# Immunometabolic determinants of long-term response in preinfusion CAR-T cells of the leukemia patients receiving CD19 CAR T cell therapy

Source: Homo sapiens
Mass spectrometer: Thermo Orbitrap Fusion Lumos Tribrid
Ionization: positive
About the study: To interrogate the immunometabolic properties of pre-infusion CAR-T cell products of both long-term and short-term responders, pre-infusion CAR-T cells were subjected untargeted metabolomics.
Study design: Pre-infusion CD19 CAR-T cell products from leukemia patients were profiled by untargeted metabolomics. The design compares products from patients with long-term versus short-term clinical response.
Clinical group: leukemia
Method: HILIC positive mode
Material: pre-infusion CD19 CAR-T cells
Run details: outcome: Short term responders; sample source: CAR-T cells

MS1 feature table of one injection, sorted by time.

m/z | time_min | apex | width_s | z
122.0713 | 3.80 | 1.4e5 | 3 | -
194.0053 | 3.80 | 8.2e4 | 80 | -
178.2858 | 3.86 | 3.5e5 | 4 | -
85.0759 | 3.86 | 6.9e5 | 3 | -
186.2118 | 3.86 | 8.9e4 | 28 | -
550.6287 | 3.86 | 8.9e4 | 4 | -
435.2704 | 3.86 | 8.6e4 | 46 | -
232.9982 | 3.87 | 1.7e5 | 66 | -
722.5097 | 3.87 | 1.3e5 | 5 | -
675.5435 | 3.87 | 1.3e5 | 15 | 1
90.0549 | 3.87 | 1.2e5 | 52 | -
113.1072 | 3.88 | 4.9e5 | 2 | -
272.1494 | 3.88 | 8.3e4 | 67 | -
83.0603 | 3.90 | 8.8e5 | 7 | -
88.0756 | 3.93 | 6.3e5 | 8 | -
766.5743 | 3.94 | 2.5e5 | 12 | 1
202.2269 | 3.94 | 1.0e5 | 12 | -
202.0887 | 3.95 | 8.7e4 | 48 | -
265.0036 | 3.95 | 8.3e4 | 16 | -
156.1131 | 3.97 | 6.0e5 | 85 | -
162.0086 | 3.97 | 1.1e5 | 15 | -
526.4314 | 3.97 | 8.2e4 | 16 | -
286.0728 | 3.98 | 3.1e5 | 49 | -
114.1025 | 3.98 | 2.8e5 | 89 | -
160.1331 | 3.98 | 2.1e5 | 12 | -
179.0353 | 3.98 | 1.7e5 | 9 | -
377.2285 | 3.98 | 9.5e4 | 105 | -
181.0333 | 3.98 | 9.4e4 | 30 | -
118.0862 | 3.98 | 4.7e5 | 11 | -
281.0769 | 3.98 | 9.7e4 | 6 | -
472.4110 | 3.98 | 8.2e4 | 83 | -
83.0603 | 4.00 | 7.2e5 | 4 | -
85.0759 | 4.02 | 7.0e5 | 2 | -
98.0712 | 4.02 | 3.0e5 | 3 | -
794.6052 | 4.03 | 3.1e5 | 12 | 1
792.5902 | 4.03 | 1.3e5 | 19 | -
396.9790 | 4.03 | 9.7e4 | 54 | -
796.6197 | 4.04 | 1.3e5 | 12 | 1
482.4050 | 4.04 | 9.8e4 | 74 | -
537.8791 | 4.05 | 9.1e4 | 59 | -
721.5066 | 4.06 | 1.9e5 | 67 | -
116.1433 | 4.06 | 1.2e5 | 20 | -
83.0603 | 4.08 | 7.5e5 | 3 | -
98.0712 | 4.08 | 4.1e5 | 3 | -
178.2830 | 4.08 | 3.5e5 | 4 | -
768.5895 | 4.08 | 2.7e5 | 14 | 1
85.0759 | 4.12 | 5.0e5 | 2 | -
124.0869 | 4.12 | 4.0e5 | 4 | -
796.5833 | 4.13 | 1.0e5 | 13 | -
202.0004 | 4.13 | 8.5e4 | 6 | -
202.2272 | 4.15 | 9.5e4 | 8 | -
780.5531 | 4.16 | 1.6e5 | 13 | -
178.2840 | 4.18 | 3.8e5 | 2 | -
798.5996 | 4.19 | 1.2e5 | 11 | -
87.3997 | 4.19 | 1.1e5 | 11 | -
770.6044 | 4.20 | 1.2e5 | 15 | -
773.5878 | 4.21 | 1.8e5 | 12 | -
306.0052 | 4.21 | 8.6e4 | 12 | -
100.0756 | 4.22 | 6.7e5 | 5 | -
163.9683 | 4.22 | 6.1e5 | 35 | -
214.9875 | 4.22 | 5.6e5 | 51 | -
167.9641 | 4.22 | 2.5e5 | 37 | -
184.0734 | 4.22 | 1.8e5 | 18 | -
774.5428 | 4.24 | 1.1e5 | 8 | -
789.6173 | 4.25 | 4.1e5 | 13 | 1
772.5845 | 4.25 | 3.2e5 | 11 | -
178.2859 | 4.25 | 3.1e5 | 5 | -
776.5582 | 4.25 | 9.7e4 | 11 | -
186.2315 | 4.25 | 8.8e4 | 15 | -
479.2965 | 4.25 | 8.4e4 | 82 | -
178.2820 | 4.26 | 3.5e5 | 3 | -
202.2267 | 4.26 | 1.1e5 | 8 | -
138.0427 | 4.26 | 9.5e4 | 14 | -
83.0603 | 4.27 | 8.2e5 | 9 | -
746.6061 | 4.29 | 3.2e5 | 12 | 1
170.1651 | 4.29 | 1.5e5 | 16 | -
718.5742 | 4.29 | 1.3e5 | 12 | -
162.9688 | 4.29 | 1.1e5 | 21 | -
204.9948 | 4.30 | 4.8e5 | 38 | -
748.5274 | 4.30 | 3.2e5 | 7 | -
774.5996 | 4.30 | 3.1e5 | 12 | 1
756.5533 | 4.30 | 2.8e5 | 9 | 1
752.5569 | 4.30 | 1.8e5 | 10 | 1
744.5903 | 4.30 | 1.6e5 | 16 | 1
84.5090 | 4.30 | 1.6e5 | 8 | -
158.9724 | 4.30 | 1.4e5 | 45 | -
84.5107 | 4.30 | 9.9e4 | 11 | -
100.0756 | 4.31 | 6.6e5 | 5 | -
124.0869 | 4.31 | 5.2e5 | 2 | -
750.5426 | 4.31 | 4.3e5 | 9 | 1
165.9652 | 4.31 | 3.6e5 | 38 | -
208.9906 | 4.31 | 1.8e5 | 39 | -
746.5690 | 4.32 | 4.0e5 | 10 | 1
550.6287 | 4.32 | 8.4e4 | 29 | -
83.0603 | 4.33 | 8.2e5 | 3 | -
724.5276 | 4.33 | 5.8e5 | 7 | -
113.1072 | 4.33 | 5.7e5 | 30 | -
178.2835 | 4.33 | 5.1e5 | 2 | -
131.1623 | 4.33 | 4.2e5 | 52 | -
749.5308 | 4.33 | 1.5e5 | 8 | -
